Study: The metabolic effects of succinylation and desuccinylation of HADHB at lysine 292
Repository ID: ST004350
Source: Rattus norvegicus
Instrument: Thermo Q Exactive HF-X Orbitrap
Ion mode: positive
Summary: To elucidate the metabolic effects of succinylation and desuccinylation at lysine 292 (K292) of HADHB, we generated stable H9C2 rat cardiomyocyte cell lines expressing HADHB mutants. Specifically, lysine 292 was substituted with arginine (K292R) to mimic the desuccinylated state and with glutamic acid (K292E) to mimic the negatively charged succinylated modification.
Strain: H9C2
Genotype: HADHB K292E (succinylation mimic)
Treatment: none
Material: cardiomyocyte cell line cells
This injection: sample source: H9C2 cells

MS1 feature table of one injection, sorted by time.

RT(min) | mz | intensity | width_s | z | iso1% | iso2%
2.38 | 328.011 | 8.1e5 | 75 | - | - | -
2.38 | 156.077 | 7.7e5 | 16 | - | - | -
2.38 | 352.123 | 6.3e5 | 5 | - | - | -
2.38 | 90.075 | 5.9e5 | 24 | - | - | -
2.38 | 135.044 | 5.8e5 | 21 | - | - | -
2.39 | 84.064 | 6.1e6 | 34 | - | - | -
2.39 | 219.080 | 5.1e6 | 5 | - | - | -
2.39 | 591.981 | 2.7e6 | 164 | - | - | -
2.39 | 333.546 | 9.3e5 | 4 | - | - | -
2.39 | 112.051 | 8.8e5 | 16 | - | - | -
2.39 | 227.176 | 8.2e5 | 4 | - | - | -
2.39 | 115.965 | 6.9e5 | 37 | - | - | -
2.39 | 171.064 | 5.8e5 | 11 | - | - | -
2.39 | 171.077 | 5.6e5 | 5 | - | - | -
2.39 | 207.175 | 5.5e5 | 22 | - | - | -
2.40 | 901.397 | 2.0e6 | 4 | 1 | 47 | -
2.40 | 217.180 | 9.5e5 | 24 | - | - | -
2.40 | 161.096 | 7.4e5 | 28 | - | - | -
2.40 | 313.236 | 5.4e5 | 8 | - | - | -
2.40 | 629.941 | 5.2e5 | 13 | - | - | -
2.40 | 116.053 | 5.0e5 | 5 | - | - | -
2.41 | 571.303 | 1.5e6 | 7 | - | - | -
2.41 | 307.698 | 1.2e6 | 4 | - | - | -
2.41 | 206.040 | 1.2e6 | 35 | - | - | -
2.41 | 335.279 | 7.2e5 | 98 | - | - | -
2.41 | 355.042 | 7.0e5 | 5 | - | - | -
2.41 | 241.050 | 5.6e5 | 25 | - | - | -
2.41 | 165.994 | 5.3e5 | 26 | - | - | -
2.41 | 227.200 | 5.2e5 | 9 | - | - | -
2.41 | 101.071 | 4.8e5 | 8 | - | - | -
2.42 | 295.094 | 3.0e6 | 7 | - | - | -
2.42 | 241.173 | 1.9e6 | 5 | - | - | -
2.42 | 221.128 | 1.0e6 | 4 | - | - | -
2.42 | 141.031 | 8.5e5 | 5 | - | - | -
2.42 | 83.086 | 7.9e5 | 44 | - | - | -
2.42 | 327.148 | 7.5e5 | 6 | - | - | -
2.42 | 197.128 | 7.4e5 | 7 | - | - | -
2.42 | 395.208 | 7.3e5 | 4 | - | - | -
2.42 | 483.993 | 5.8e5 | 17 | - | - | -
2.42 | 213.185 | 5.6e5 | 3 | - | - | -
2.42 | 260.151 | 5.6e5 | 5 | - | - | -
2.42 | 209.139 | 5.2e5 | 5 | - | - | -
2.42 | 321.988 | 4.9e5 | 5 | - | - | -
2.42 | 308.279 | 4.6e5 | 18 | - | - | -
2.42 | 156.065 | 4.3e5 | 7 | - | - | -
2.44 | 221.577 | 3.5e6 | 6 | 2 | 24 | -
2.44 | 442.147 | 2.6e6 | 7 | 1 | 30 | -
2.44 | 369.352 | 1.2e6 | 63 | - | - | -
2.44 | 302.144 | 8.0e5 | 31 | - | - | -
2.44 | 164.030 | 7.5e5 | 24 | - | - | -
2.44 | 256.264 | 7.4e5 | 102 | - | - | -
2.44 | 597.908 | 7.0e5 | 18 | - | - | -
2.44 | 113.071 | 5.9e5 | 28 | - | - | -
2.44 | 245.077 | 4.7e5 | 12 | - | - | -
2.45 | 288.164 | 2.7e6 | 5 | 2 | 35 | -
2.45 | 85.077 | 1.0e6 | 14 | - | - | -
2.45 | 428.064 | 7.7e5 | 10 | - | - | -
2.45 | 255.090 | 7.1e5 | 6 | - | - | -
2.45 | 162.076 | 5.7e5 | 10 | - | - | -
2.45 | 141.127 | 4.6e5 | 7 | - | - | -
2.45 | 237.945 | 4.4e5 | 10 | - | - | -
2.46 | 295.173 | 9.7e5 | 4 | - | - | -
2.46 | 217.157 | 8.8e5 | 11 | - | - | -
2.46 | 239.090 | 7.9e5 | 29 | - | - | -
2.46 | 173.985 | 7.1e5 | 26 | - | - | -
2.46 | 231.121 | 7.1e5 | 4 | - | - | -
2.46 | 163.075 | 6.6e5 | 24 | - | - | -
2.46 | 135.102 | 6.6e5 | 7 | - | - | -
2.46 | 192.051 | 6.0e5 | 5 | - | - | -
2.46 | 133.102 | 5.4e5 | 22 | - | - | -
2.46 | 91.028 | 5.2e5 | 4 | - | - | -
2.46 | 200.173 | 4.7e5 | 16 | - | - | -
2.48 | 248.095 | 8.3e5 | 4 | - | - | -
2.48 | 338.217 | 7.8e5 | 5 | - | - | -
2.48 | 83.067 | 7.1e5 | 10 | - | - | -
2.48 | 141.984 | 6.1e5 | 26 | - | - | -
2.48 | 446.120 | 5.9e5 | 13 | - | - | -
2.48 | 124.076 | 4.9e5 | 21 | - | - | -
2.48 | 183.138 | 4.6e5 | 14 | - | - | -
2.48 | 140.019 | 3.1e5 | 4 | - | - | -
2.49 | 291.146 | 9.6e5 | 5 | - | - | -
2.49 | 223.096 | 5.3e5 | 18 | - | - | -
2.49 | 862.422 | 5.2e5 | 4 | - | - | -
2.49 | 154.005 | 3.6e5 | 4 | - | - | -
2.50 | 299.700 | 1.1e6 | 5 | - | - | -
2.50 | 368.865 | 1.1e6 | 5 | - | - | -
2.50 | 97.515 | 6.7e5 | 19 | - | - | -
2.50 | 215.126 | 6.0e5 | 26 | - | - | -
2.50 | 165.138 | 4.0e5 | 7 | - | - | -
2.51 | 204.995 | 1.8e6 | 176 | - | - | -
2.51 | 407.229 | 1.4e6 | 6 | - | - | -
2.51 | 337.946 | 8.6e5 | 7 | - | - | -
2.51 | 160.097 | 6.0e5 | 8 | - | - | -
2.51 | 371.316 | 5.1e5 | 13 | - | - | -
2.51 | 97.077 | 4.6e5 | 11 | - | - | -
2.51 | 354.460 | 4.3e5 | 5 | - | - | -
2.51 | 195.101 | 4.1e5 | 5 | - | - | -
2.53 | 295.129 | 1.2e6 | 7 | - | - | -
2.53 | 251.000 | 1.0e6 | 77 | - | - | -
2.53 | 405.010 | 9.3e5 | 33 | - | - | -
2.53 | 124.059 | 8.2e5 | 60 | - | - | -
2.53 | 309.926 | 7.6e5 | 7 | - | - | -
2.53 | 354.209 | 7.2e5 | 10 | - | - | -
2.53 | 109.076 | 5.9e5 | 19 | - | - | -
2.53 | 439.103 | 3.7e5 | 7 | - | - | -
2.54 | 314.705 | 2.1e6 | 6 | - | - | -
2.54 | 218.985 | 1.3e6 | 106 | - | - | -
2.54 | 411.227 | 9.7e5 | 5 | 3 | 46 | -
2.54 | 165.091 | 5.9e5 | 26 | - | - | -
2.54 | 204.045 | 4.8e5 | 4 | - | - | -
2.54 | 348.991 | 4.8e5 | 12 | - | - | -
2.54 | 181.163 | 4.7e5 | 5 | - | - | -
2.54 | 206.118 | 4.6e5 | 5 | - | - | -
2.54 | 249.185 | 4.1e5 | 10 | - | - | -
2.54 | 213.185 | 3.8e5 | 6 | - | - | -
2.55 | 109.023 | 2.7e6 | 112 | - | - | -
2.55 | 129.055 | 1.2e6 | 38 | - | - | -
2.55 | 201.111 | 7.7e5 | 19 | - | - | -
2.55 | 786.168 | 7.4e5 | 5 | - | - | -
2.55 | 137.530 | 6.3e5 | 20 | - | - | -
2.55 | 90.009 | 5.5e5 | 11 | - | - | -
2.55 | 592.987 | 4.2e5 | 10 | - | - | -
2.56 | 267.043 | 9.8e5 | 8 | - | - | -
2.56 | 330.841 | 8.4e5 | 4 | - | - | -
2.56 | 102.533 | 5.3e5 | 12 | - | - | -
2.56 | 114.074 | 4.1e5 | 10 | - | - | -
2.58 | 578.919 | 3.9e5 | 7 | - | - | -
2.59 | 300.202 | 7.4e6 | 6 | 1 | 12 | -
2.59 | 283.175 | 6.0e6 | 6 | 1 | 15 | -
2.59 | 175.034 | 2.2e6 | 8 | - | - | -
2.59 | 373.964 | 2.2e6 | 5 | 2 | 56 | -
2.59 | 374.217 | 1.7e6 | 5 | - | - | -
2.59 | 152.071 | 6.2e5 | 22 | - | - | -
2.59 | 101.097 | 6.1e5 | 14 | - | - | -
2.59 | 164.067 | 5.8e5 | 6 | - | - | -
2.59 | 161.081 | 5.6e5 | 13 | - | - | -
2.59 | 195.138 | 5.4e5 | 16 | - | - | -
2.59 | 88.048 | 4.9e5 | 8 | - | - | -
2.60 | 120.081 | 4.3e6 | 10 | - | - | -
2.60 | 237.130 | 1.6e6 | 7 | - | - | -
2.60 | 436.146 | 1.5e6 | 11 | - | - | -
2.60 | 121.065 | 1.1e6 | 47 | - | - | -
2.60 | 400.124 | 8.6e5 | 11 | - | - | -
2.60 | 504.282 | 8.3e5 | 3 | 2 | 63 | -
2.60 | 321.131 | 7.7e5 | 5 | - | - | -
2.60 | 98.097 | 6.7e5 | 10 | - | - | -
2.60 | 102.128 | 4.6e5 | 8 | - | - | -
2.60 | 784.149 | 3.5e5 | 5 | - | - | -
2.61 | 84.064 | 5.7e6 | 8 | - | - | -
2.61 | 201.148 | 7.7e5 | 5 | - | - | -
2.61 | 417.548 | 6.8e5 | 5 | - | - | -
2.61 | 116.107 | 6.4e5 | 29 | - | - | -
2.61 | 406.198 | 6.4e5 | 4 | - | - | -
2.61 | 156.138 | 5.8e5 | 24 | - | - | -
2.61 | 685.198 | 5.3e5 | 16 | - | - | -
2.61 | 99.014 | 5.2e5 | 5 | - | - | -
2.61 | 503.105 | 4.7e5 | 8 | - | - | -
2.63 | 126.022 | 1.1e6 | 76 | - | - | -
2.63 | 88.510 | 5.9e5 | 17 | - | - | -
2.63 | 352.124 | 5.8e5 | 15 | - | - | -
2.63 | 123.045 | 4.1e5 | 11 | - | - | -
2.63 | 291.907 | 3.3e5 | 5 | - | - | -
2.64 | 268.825 | 1.5e6 | 5 | - | - | -
2.64 | 510.249 | 9.5e5 | 8 | - | - | -
2.64 | 402.734 | 6.8e5 | 4 | - | - | -
2.64 | 321.988 | 6.4e5 | 12 | - | - | -
2.64 | 188.128 | 5.2e5 | 10 | - | - | -
2.64 | 199.039 | 4.8e5 | 7 | - | - | -
2.64 | 227.201 | 4.3e5 | 7 | - | - | -
2.64 | 224.040 | 3.9e5 | 6 | - | - | -
2.65 | 181.084 | 1.6e6 | 8 | - | - | -
2.65 | 510.051 | 6.7e5 | 5 | - | - | -
2.65 | 130.123 | 6.0e5 | 4 | - | - | -
2.65 | 143.040 | 3.6e5 | 7 | - | - | -
2.66 | 246.170 | 3.2e6 | 11 | 1 | 17 | -
2.66 | 153.139 | 1.6e6 | 6 | - | - | -
2.66 | 593.157 | 8.7e5 | 54 | - | - | -
2.66 | 187.065 | 7.8e5 | 29 | - | - | -
2.66 | 252.997 | 6.9e5 | 28 | - | - | -
2.66 | 313.236 | 6.5e5 | 15 | - | - | -
2.66 | 143.070 | 6.2e5 | 23 | - | - | -
2.66 | 185.154 | 5.5e5 | 22 | - | - | -
2.66 | 168.066 | 4.8e5 | 18 | - | - | -
2.66 | 116.053 | 4.8e5 | 11 | - | - | -
2.66 | 314.091 | 4.6e5 | 4 | - | - | -
2.66 | 90.009 | 4.6e5 | 4 | - | - | -
2.66 | 137.025 | 4.6e5 | 4 | - | - | -
2.66 | 173.117 | 4.2e5 | 8 | - | - | -
2.68 | 379.217 | 6.7e6 | 6 | 3 | 83 | -
2.68 | 297.083 | 2.9e6 | 6 | - | - | -
2.68 | 141.091 | 2.8e6 | 13 | - | - | -
2.68 | 448.257 | 9.6e5 | 5 | - | - | -
2.68 | 75.058 | 7.9e5 | 25 | - | - | -
2.68 | 269.159 | 5.9e5 | 4 | - | - | -
2.68 | 85.051 | 5.9e5 | 9 | - | - | -
2.68 | 114.893 | 4.9e5 | 8 | - | - | -
2.68 | 159.102 | 4.8e5 | 11 | - | - | -
2.68 | 172.133 | 4.7e5 | 14 | - | - | -
2.68 | 168.123 | 4.6e5 | 20 | - | - | -
2.68 | 245.077 | 4.3e5 | 9 | - | - | -
